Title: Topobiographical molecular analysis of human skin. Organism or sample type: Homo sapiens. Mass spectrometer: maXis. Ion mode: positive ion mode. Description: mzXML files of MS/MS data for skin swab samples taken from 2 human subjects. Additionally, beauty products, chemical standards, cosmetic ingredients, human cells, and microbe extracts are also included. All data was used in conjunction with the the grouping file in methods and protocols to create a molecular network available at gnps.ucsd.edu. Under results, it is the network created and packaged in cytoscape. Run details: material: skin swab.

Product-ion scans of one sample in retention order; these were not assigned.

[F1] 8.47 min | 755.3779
Product m/z:
157.122, 168.106, 179.011, 183.026, 218.142, 243.169, 271.089, 301.718, 337.098, 365.134, 366.142, 371.230, 713.011, 753.236
abundance:
11, 8, 8, 9, 8, 9, 13, 10, 12, 100, 30, 9, 10, 9

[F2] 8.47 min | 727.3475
Product m/z:
119.085, 121.098, 173.170, 175.133, 311.293, 337.103, 338.108, 339.104, 365.135, 418.239, 425.020, 435.938, 693.488, 724.556
abundance:
8, 9, 9, 9, 8, 100, 25, 11, 19, 11, 10, 8, 8, 8

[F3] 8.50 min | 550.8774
Product m/z:
117.087, 173.153, 231.196, 295.229, 301.214, 337.104, 531.418, 539.911, 540.411, 540.914, 542.386, 542.890, 548.425, 548.924
abundance:
20, 49, 19, 31, 28, 23, 22, 87, 61, 28, 35, 66, 100, 75

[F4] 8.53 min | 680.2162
Product m/z:
337.102, 338.108, 339.105, 365.134, 366.137
abundance:
41, 10, 3, 100, 21

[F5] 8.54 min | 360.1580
Product m/z:
105.033, 106.034, 163.073, 164.076
abundance:
29, 5, 100, 11

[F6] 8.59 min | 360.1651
Product m/z:
105.033, 163.074, 164.076
abundance:
24, 100, 12

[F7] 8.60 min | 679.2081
Product m/z:
283.259, 337.103, 338.108, 365.133, 366.139, 367.137
abundance:
4, 58, 13, 100, 28, 4

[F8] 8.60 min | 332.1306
Product m/z:
105.032, 106.035, 109.102, 148.846, 148.873, 149.058, 150.062, 151.063, 210.119, 234.896, 250.096, 313.244, 317.243
abundance:
17, 4, 4, 4, 4, 100, 18, 3, 3, 4, 4, 4, 3

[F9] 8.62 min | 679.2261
Product m/z:
337.103, 338.105, 365.134, 366.137, 367.139, 677.467
abundance:
46, 11, 100, 25, 5, 4

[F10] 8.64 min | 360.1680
Product m/z:
105.032, 106.036, 163.073, 164.077
abundance:
38, 4, 100, 17

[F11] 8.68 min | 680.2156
Product m/z:
337.103, 338.106, 339.105, 365.133, 366.138, 367.137
abundance:
47, 12, 4, 100, 21, 7

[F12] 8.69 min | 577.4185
Product m/z:
173.154, 175.129, 214.152, 261.104, 269.719, 308.246, 337.100, 338.109, 365.138, 568.930, 569.432, 569.931, 571.415, 572.414
abundance:
60, 34, 23, 37, 26, 23, 38, 21, 38, 100, 75, 29, 41, 26

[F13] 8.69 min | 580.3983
Product m/z:
115.106, 117.089, 231.196, 233.176, 269.718, 337.099, 568.930, 569.430, 569.925, 570.433, 571.923, 577.444, 577.944, 578.447
abundance:
23, 37, 20, 25, 20, 24, 55, 43, 44, 20, 33, 100, 81, 88

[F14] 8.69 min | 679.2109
Product m/z:
283.264, 337.103, 338.105, 339.111, 365.134, 366.137, 367.138
abundance:
3, 44, 16, 3, 100, 24, 5

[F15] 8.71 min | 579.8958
Product m/z:
115.111, 117.087, 173.152, 175.136, 231.193, 233.172, 337.108, 568.933, 569.430, 569.934, 571.413, 571.910, 577.443, 577.949
abundance:
13, 10, 17, 8, 14, 9, 10, 36, 25, 18, 15, 19, 100, 90

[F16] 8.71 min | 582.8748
Product m/z:
123.113, 177.109, 214.148, 241.147, 289.235, 299.733, 359.763, 571.415, 572.414, 579.921, 580.339, 580.424, 580.929, 581.357
abundance:
16, 15, 25, 15, 19, 15, 16, 29, 34, 67, 15, 100, 68, 22

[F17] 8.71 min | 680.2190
Product m/z:
337.103, 338.105, 365.134, 366.138, 367.139
abundance:
52, 6, 100, 14, 4

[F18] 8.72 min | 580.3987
Product m/z:
115.110, 173.152, 231.193, 568.929, 569.431, 569.927, 570.437, 570.932, 571.407, 571.909, 572.410, 577.442, 577.944, 578.446
abundance:
15, 24, 26, 49, 32, 43, 17, 17, 56, 32, 28, 100, 92, 74

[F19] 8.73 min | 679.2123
Product m/z:
337.102, 338.106, 365.134, 366.137, 367.138
abundance:
63, 13, 100, 22, 5

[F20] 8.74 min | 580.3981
Product m/z:
115.110, 173.153, 214.149, 231.191, 243.173, 293.211, 369.260, 568.929, 569.432, 571.408, 571.906, 577.446, 577.949, 578.448
abundance:
32, 21, 20, 20, 26, 18, 16, 46, 67, 29, 32, 100, 84, 47

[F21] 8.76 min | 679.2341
Product m/z:
337.102, 338.105, 365.133, 366.135
abundance:
53, 13, 100, 28

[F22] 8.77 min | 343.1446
Product m/z:
95.088, 105.031, 106.037, 141.114, 163.074, 164.078, 240.232, 301.252, 309.205, 318.047, 341.262
abundance:
6, 39, 9, 5, 100, 10, 5, 5, 5, 5, 10

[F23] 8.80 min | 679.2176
Product m/z:
337.103, 338.106, 365.133, 366.137, 367.138
abundance:
54, 13, 100, 27, 3

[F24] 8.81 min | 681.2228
Product m/z:
337.102, 338.104, 339.105, 365.134, 366.135, 367.139
abundance:
43, 11, 3, 100, 27, 5

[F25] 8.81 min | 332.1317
Product m/z:
105.030, 149.057, 150.060, 151.065, 184.890, 249.869
abundance:
40, 100, 20, 5, 6, 5

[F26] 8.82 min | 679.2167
Product m/z:
337.102, 338.104, 339.106, 365.133, 366.135
abundance:
72, 10, 4, 100, 23

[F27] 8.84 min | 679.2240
Product m/z:
337.101, 338.104, 365.133, 366.135, 367.145
abundance:
49, 12, 100, 26, 6

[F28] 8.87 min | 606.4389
Product m/z:
115.111, 173.151, 175.125, 231.195, 261.106, 298.731, 365.130, 366.138, 597.951, 598.448, 598.964, 600.435, 601.423, 601.932
abundance:
54, 57, 22, 30, 47, 22, 61, 39, 100, 60, 43, 52, 43, 25

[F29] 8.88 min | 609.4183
Product m/z:
115.113, 173.154, 272.202, 337.102, 423.358, 424.358, 597.953, 598.454, 600.418, 600.932, 601.433, 606.464, 606.967, 607.471
abundance:
21, 17, 20, 18, 100, 23, 24, 24, 23, 32, 27, 86, 59, 45

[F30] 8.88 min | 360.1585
Product m/z:
105.031, 106.037, 163.073, 164.076
abundance:
32, 4, 100, 12

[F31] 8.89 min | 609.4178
Product m/z:
115.109, 117.090, 173.152, 241.190, 298.736, 597.952, 598.457, 598.956, 600.432, 600.932, 606.468, 606.969, 607.408, 607.468
abundance:
16, 12, 18, 12, 11, 28, 21, 12, 12, 13, 100, 93, 13, 46

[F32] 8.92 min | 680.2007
Product m/z:
337.103, 338.105, 339.110, 365.134, 366.138, 367.139, 495.260, 551.327, 663.446
abundance:
47, 9, 4, 100, 24, 4, 4, 5, 4

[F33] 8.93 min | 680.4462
Product m/z:
327.072, 337.103, 338.105, 339.106, 365.133, 366.137, 367.140, 383.138, 439.198, 663.451
abundance:
3, 51, 10, 5, 100, 25, 7, 4, 4, 8

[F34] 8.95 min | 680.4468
Product m/z:
337.103, 338.106, 365.134, 366.137, 367.139, 439.199, 663.451, 664.454
abundance:
54, 11, 100, 24, 4, 6, 8, 8

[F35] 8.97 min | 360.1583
Product m/z:
105.032, 106.034, 163.074, 164.077
abundance:
25, 3, 100, 11

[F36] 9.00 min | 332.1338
Product m/z:
105.032, 106.039, 149.058, 150.060, 151.069, 155.083, 176.990, 184.876
abundance:
33, 6, 100, 22, 5, 4, 5, 6

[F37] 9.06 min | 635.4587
Product m/z:
173.152, 175.126, 241.199, 284.268, 298.733, 311.150, 337.102, 338.101, 356.773, 626.974, 627.468, 627.971, 628.484, 631.993
abundance:
56, 21, 18, 37, 19, 21, 77, 22, 23, 100, 25, 37, 21, 20

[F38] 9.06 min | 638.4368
Product m/z:
115.110, 117.088, 173.149, 231.196, 301.211, 330.733, 337.098, 597.903, 626.967, 629.451, 629.950, 635.488, 635.986, 636.492
abundance:
16, 20, 24, 14, 12, 15, 20, 12, 15, 33, 14, 60, 100, 42

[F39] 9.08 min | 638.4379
Product m/z:
117.092, 173.153, 175.131, 233.166, 337.101, 365.129, 626.976, 627.479, 627.970, 630.457, 635.487, 635.989, 636.493, 636.700
abundance:
26, 15, 10, 13, 18, 12, 47, 36, 23, 13, 100, 99, 59, 13

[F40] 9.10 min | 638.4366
Product m/z:
115.111, 117.088, 173.153, 231.193, 233.171, 269.719, 626.972, 627.472, 627.978, 629.449, 629.954, 635.488, 635.989, 636.490
abundance:
9, 21, 25, 10, 12, 8, 36, 25, 11, 7, 15, 100, 79, 36

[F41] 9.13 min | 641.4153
Product m/z:
173.150, 243.175, 311.211, 365.142, 388.271, 389.249, 565.714, 621.426, 629.954, 630.455, 637.963, 638.466, 638.967, 639.466
abundance:
18, 9, 5, 13, 5, 6, 5, 8, 10, 5, 100, 93, 68, 18

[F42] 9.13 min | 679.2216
Product m/z:
337.103, 338.106, 365.133, 366.137
abundance:
40, 8, 100, 22

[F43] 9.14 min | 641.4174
Product m/z:
165.922, 173.151, 243.177, 295.227, 337.099, 359.259, 427.301, 629.449, 629.957, 630.447, 637.966, 638.467, 638.964, 639.466
abundance:
6, 11, 9, 6, 9, 6, 6, 9, 14, 8, 99, 100, 44, 28

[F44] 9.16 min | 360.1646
Product m/z:
105.033, 163.074, 164.078
abundance:
28, 100, 11

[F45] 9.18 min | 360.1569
Product m/z:
105.033, 106.035, 163.074, 164.077
abundance:
34, 5, 100, 18

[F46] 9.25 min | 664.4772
Product m/z:
115.109, 117.089, 123.939, 173.149, 175.128, 353.074, 365.133, 366.136, 526.680, 656.004, 656.989, 658.472, 661.534, 662.010
abundance:
17, 19, 27, 22, 18, 19, 100, 31, 17, 23, 25, 29, 20, 18

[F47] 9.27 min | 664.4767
Product m/z:
117.090, 145.038, 173.153, 231.192, 270.208, 337.099, 356.783, 365.132, 655.911, 655.997, 656.489, 656.996, 661.471, 661.841
abundance:
47, 28, 47, 34, 28, 35, 52, 47, 28, 100, 79, 46, 29, 28

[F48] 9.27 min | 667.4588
Product m/z:
173.150, 231.193, 365.134, 371.239, 372.250, 656.002, 656.501, 657.018, 657.506, 663.812, 664.000, 664.507, 665.009, 665.511
abundance:
21, 20, 11, 21, 11, 13, 16, 13, 14, 11, 11, 100, 73, 31

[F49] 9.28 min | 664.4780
Product m/z:
115.109, 117.089, 173.151, 231.194, 233.176, 298.739, 325.201, 337.097, 365.136, 366.140, 655.998, 656.495, 656.994, 658.974
abundance:
27, 50, 100, 30, 23, 21, 22, 23, 36, 33, 73, 38, 31, 28

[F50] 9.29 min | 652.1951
Product m/z:
115.110, 231.196, 301.211, 307.245, 334.305, 337.104, 338.104, 338.153, 339.103, 353.337, 372.937, 379.246, 439.921, 650.424
abundance:
4, 6, 4, 4, 4, 100, 30, 4, 10, 4, 4, 5, 4, 5

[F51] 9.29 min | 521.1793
Product m/z:
105.033, 129.983, 165.086, 194.151, 226.957, 282.947, 315.189, 355.181, 393.738, 417.187, 479.417, 518.461, 519.311, 519.374
abundance:
100, 68, 54, 57, 51, 57, 62, 73, 54, 62, 65, 46, 51, 51

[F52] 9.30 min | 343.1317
Product m/z:
91.051, 105.033, 106.034, 107.971, 116.050, 133.084, 139.915, 141.107, 163.074, 164.078, 175.958, 187.927, 293.028, 341.354
abundance:
7, 39, 7, 6, 6, 12, 6, 8, 100, 13, 7, 6, 6, 7

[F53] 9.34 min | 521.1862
Product m/z:
111.117, 163.074, 171.058, 237.092, 264.926, 283.175, 323.181, 365.128, 366.134, 477.314, 479.401
abundance:
57, 60, 57, 54, 100, 63, 71, 46, 60, 37, 97

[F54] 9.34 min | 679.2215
Product m/z:
337.101, 338.104, 339.116, 365.133, 366.137, 367.138
abundance:
43, 11, 3, 100, 23, 7

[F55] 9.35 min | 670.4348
Product m/z:
115.107, 173.152, 185.135, 214.152, 231.194, 301.221, 330.233, 365.136, 658.969, 659.475, 666.987, 667.486, 667.990, 668.491
abundance:
7, 7, 6, 7, 4, 4, 4, 8, 5, 4, 86, 100, 59, 16

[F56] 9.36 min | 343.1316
Product m/z:
105.032, 107.962, 145.064, 149.057, 163.074, 164.075, 165.078, 187.100, 215.169, 239.058, 273.183, 289.194, 341.221, 341.261
abundance:
33, 11, 4, 4, 100, 14, 4, 5, 5, 4, 4, 5, 4, 12

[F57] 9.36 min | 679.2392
Product m/z:
337.103, 338.106, 365.133, 366.137, 367.139
abundance:
52, 11, 100, 20, 5

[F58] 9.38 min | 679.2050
Product m/z:
337.102, 338.107, 365.135, 366.137, 367.139
abundance:
55, 9, 100, 28, 3

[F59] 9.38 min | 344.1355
Product m/z:
105.032, 163.073, 164.077, 251.219, 292.188, 311.220, 327.075
abundance:
41, 100, 26, 6, 5, 6, 7

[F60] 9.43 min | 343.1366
Product m/z:
105.031, 106.034, 107.964, 149.093, 163.074, 164.079, 165.087, 168.057, 248.855, 261.105, 265.143, 268.026, 327.083, 341.265
abundance:
44, 8, 6, 4, 100, 11, 5, 4, 4, 4, 4, 4, 5, 12

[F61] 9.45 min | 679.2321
Product m/z:
337.103, 338.105, 339.102, 365.134, 366.137, 367.144
abundance:
45, 14, 5, 100, 22, 4

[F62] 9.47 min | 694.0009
Product m/z:
115.110, 117.089, 173.152, 231.196, 232.159, 327.758, 353.073, 365.135, 381.110, 568.356, 609.775, 685.015, 685.518, 687.999
abundance:
59, 38, 40, 84, 38, 42, 79, 51, 52, 41, 40, 100, 60, 68

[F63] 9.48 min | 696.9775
Product m/z:
117.088, 173.153, 233.178, 337.103, 338.105, 357.907, 366.138, 417.179, 427.306, 503.373, 693.528, 694.031, 694.530, 695.038
abundance:
21, 15, 14, 14, 12, 11, 12, 10, 11, 11, 98, 100, 35, 38

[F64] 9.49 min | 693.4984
Product m/z:
99.081, 115.109, 117.091, 173.150, 209.123, 231.192, 353.073, 381.109, 447.307, 522.227, 685.022, 685.514, 687.499, 691.169
abundance:
59, 93, 72, 80, 46, 54, 54, 100, 57, 57, 98, 57, 68, 54

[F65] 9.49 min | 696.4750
Product m/z:
115.111, 173.150, 174.156, 231.198, 233.173, 269.717, 311.220, 387.220, 503.350, 685.014, 685.511, 693.530, 694.029, 694.531
abundance:
16, 28, 12, 19, 10, 12, 12, 9, 9, 19, 12, 100, 76, 67

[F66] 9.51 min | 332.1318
Product m/z:
105.031, 106.033, 149.058, 150.062, 150.905, 151.066, 194.941, 197.976
abundance:
33, 6, 100, 12, 5, 4, 4, 5

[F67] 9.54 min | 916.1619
Product m/z:
102.095, 173.151, 177.091, 201.105, 231.188, 233.176, 293.899, 311.213, 324.300, 912.716, 913.222, 913.430, 913.716, 914.219
abundance:
19, 53, 18, 20, 39, 32, 19, 19, 19, 100, 83, 24, 54, 25

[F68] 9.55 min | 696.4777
Product m/z:
115.109, 117.089, 173.152, 175.130, 231.193, 685.019, 685.518, 686.014, 693.529, 694.030, 694.532
abundance:
5, 4, 9, 3, 4, 6, 9, 4, 100, 99, 34

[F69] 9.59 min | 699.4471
Product m/z:
107.967, 117.088, 157.122, 163.075, 173.149, 214.151, 243.174, 562.399, 696.007, 696.509, 696.832, 697.009, 697.508, 697.565
abundance:
5, 7, 5, 6, 5, 6, 10, 5, 78, 100, 5, 60, 16, 6

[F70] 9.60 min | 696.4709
Product m/z:
115.109, 117.089, 173.151, 175.129, 233.173, 255.241, 366.137, 371.234, 381.103, 685.019, 685.524, 693.527, 694.033, 694.532
abundance:
11, 9, 24, 6, 8, 7, 7, 12, 9, 11, 10, 100, 61, 40

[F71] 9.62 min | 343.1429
Product m/z:
105.032, 106.034, 107.085, 107.966, 153.160, 163.028, 163.074, 164.079, 258.126, 275.192, 309.199, 327.200, 341.218, 341.270
abundance:
38, 9, 7, 19, 9, 9, 100, 9, 7, 9, 5, 14, 8, 9

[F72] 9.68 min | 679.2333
Product m/z:
269.718, 337.103, 338.104, 339.108, 365.134, 366.138, 367.134
abundance:
3, 52, 11, 7, 100, 35, 9

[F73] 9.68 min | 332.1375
Product m/z:
105.032, 106.040, 109.968, 133.079, 149.058, 150.063, 151.064, 162.899, 163.905, 168.099, 295.182, 330.119
abundance:
30, 6, 6, 5, 100, 24, 9, 6, 6, 6, 7, 6

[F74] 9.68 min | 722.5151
Product m/z:
117.094, 175.130, 177.089, 256.239, 273.203, 295.268, 337.100, 365.130, 379.153, 381.105, 591.832, 711.546, 714.036, 720.620
abundance:
53, 42, 44, 49, 49, 42, 68, 49, 72, 88, 47, 44, 100, 56

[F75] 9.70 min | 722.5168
Product m/z:
117.091, 203.089, 226.947, 284.259, 365.135, 381.108, 407.180, 417.191, 498.274, 561.400, 714.027, 714.558, 716.526, 719.901
abundance:
96, 51, 51, 49, 100, 87, 49, 49, 53, 53, 49, 56, 56, 60

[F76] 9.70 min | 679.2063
Product m/z:
337.102, 338.106, 365.134, 366.139
abundance:
52, 11, 100, 22

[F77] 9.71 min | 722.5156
Product m/z:
107.965, 115.113, 117.088, 173.151, 177.093, 232.203, 269.724, 270.214, 283.261, 379.152, 381.112, 714.041, 716.178, 719.444
abundance:
50, 56, 96, 100, 83, 75, 60, 52, 65, 88, 71, 79, 58, 56

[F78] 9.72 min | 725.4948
Product m/z:
115.108, 117.089, 173.152, 337.102, 365.139, 369.265, 381.113, 721.319, 722.203, 722.322, 722.551, 723.051, 723.321, 723.553
abundance:
10, 15, 10, 31, 12, 10, 10, 14, 11, 31, 100, 68, 11, 24

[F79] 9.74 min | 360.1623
Product m/z:
105.032, 106.037, 107.964, 163.074, 164.076
abundance:
38, 4, 4, 100, 14

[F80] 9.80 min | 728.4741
Product m/z:
115.109, 173.152, 231.194, 301.214, 337.101, 353.228, 365.143, 716.506, 724.558, 724.597, 725.027, 725.531, 726.033, 726.532
abundance:
9, 12, 6, 10, 25, 6, 12, 9, 9, 9, 90, 100, 48, 25

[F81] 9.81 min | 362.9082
Product m/z:
105.033, 106.037, 107.963, 113.128, 137.060, 149.025, 158.964, 163.028, 163.074, 164.077, 192.940, 243.098, 244.095, 361.139
abundance:
53, 13, 7, 6, 6, 9, 8, 6, 100, 17, 6, 11, 6, 7

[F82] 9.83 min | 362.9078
Product m/z:
90.975, 105.032, 105.107, 106.039, 111.080, 129.983, 158.959, 163.074, 164.079, 207.006, 216.887, 226.950, 243.099, 317.140
abundance:
5, 44, 6, 6, 6, 9, 10, 100, 44, 6, 5, 9, 10, 6

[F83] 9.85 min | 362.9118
Product m/z:
105.031, 106.034, 158.961, 163.073, 164.076, 226.951, 243.100, 250.804, 294.875, 296.869, 309.896, 360.341
abundance:
28, 14, 16, 100, 28, 14, 10, 6, 7, 6, 8, 6

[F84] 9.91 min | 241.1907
Product m/z:
101.949, 105.035, 119.083, 137.963, 139.106, 155.991, 160.986, 163.078, 172.974, 175.936, 192.912, 219.118, 238.109, 239.111
abundance:
54, 100, 51, 51, 61, 66, 61, 76, 61, 54, 61, 58, 54, 73

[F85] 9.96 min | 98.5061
Product m/z:
89.008, 90.009, 96.082
abundance:
38, 100, 33

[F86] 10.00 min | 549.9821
Product m/z:
115.957, 133.966, 508.992, 517.975, 526.501, 526.992, 527.489, 527.984, 528.495, 530.496, 538.500, 539.000, 539.501, 540.504
abundance:
27, 14, 11, 22, 13, 100, 30, 14, 11, 14, 74, 14, 17, 11

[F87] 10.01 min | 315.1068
Product m/z:
92.061, 105.032, 149.058, 150.061, 163.110, 177.089, 192.906, 217.913, 230.882, 244.925, 253.098, 254.831, 260.932, 299.192
abundance:
5, 19, 100, 14, 5, 12, 5, 6, 5, 8, 5, 5, 5, 5

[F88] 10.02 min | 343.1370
Product m/z:
105.031, 106.032, 107.054, 163.073, 163.931, 164.075, 199.060, 205.883, 216.007, 236.914, 252.045, 276.892, 304.807, 310.739
abundance:
62, 5, 6, 100, 5, 20, 4, 5, 6, 5, 4, 4, 4, 5

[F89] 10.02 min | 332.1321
Product m/z:
105.032, 148.839, 149.058, 150.062, 151.069, 177.875, 198.867, 201.119, 209.980, 215.035, 226.887, 244.910, 276.833, 286.102
abundance:
27, 5, 100, 23, 5, 4, 4, 4, 4, 4, 4, 5, 4, 4
